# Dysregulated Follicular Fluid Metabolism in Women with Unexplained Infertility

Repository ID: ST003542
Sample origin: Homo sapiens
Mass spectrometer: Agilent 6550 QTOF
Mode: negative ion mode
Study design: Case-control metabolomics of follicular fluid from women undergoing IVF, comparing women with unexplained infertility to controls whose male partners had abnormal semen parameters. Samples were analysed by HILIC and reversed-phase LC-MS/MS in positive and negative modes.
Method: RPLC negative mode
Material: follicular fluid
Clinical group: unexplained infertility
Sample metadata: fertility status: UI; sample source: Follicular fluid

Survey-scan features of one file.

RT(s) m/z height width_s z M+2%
62 146.865 3.2e4 7 - -
62 130.888 1.9e4 7 - -
62 128.891 1.6e4 7 - -
62 132.884 7.7e3 7 - -
62 154.897 7.1e3 8 - -
62 156.894 4.6e3 8 - -
62 256.765 3.5e3 5 - -
65 377.083 4.5e4 8 1 30
65 144.868 3.7e4 7 - -
65 170.831 1.7e4 7 - -
65 172.829 1.3e4 9 - -
65 168.835 1.1e4 7 - -
65 110.975 8.3e3 7 - -
65 174.827 6.9e3 7 - -
65 138.919 2.7e3 12 - -
67 215.031 7.4e3 15 - -
67 119.947 4.4e3 6 - -
68 102.956 1.3e4 6 - -
70 148.978 3.1e3 8 - -
73 268.799 1.5e4 13 - -
73 270.796 1.0e4 13 - -
73 266.801 1.0e4 11 - -
73 129.054 9.1e3 10 - -
73 167.019 6.7e3 13 - -
73 150.885 4.7e3 18 - -
73 134.865 4.6e3 9 - -
73 560.588 4.4e3 12 - -
73 210.840 4.4e3 13 - -
73 132.866 3.9e3 9 - -
73 208.844 3.5e3 15 - -
73 562.584 3.4e3 12 - -
73 145.059 3.2e3 9 - -
73 502.629 3.0e3 9 - -
73 504.626 2.7e3 12 - -
75 326.756 4.4e3 10 - -
75 152.882 3.9e3 13 - -
75 470.920 3.0e3 5 - -
75 272.793 2.9e3 13 - -
77 160.840 8.8e4 54 - -
77 162.837 8.4e4 55 - -
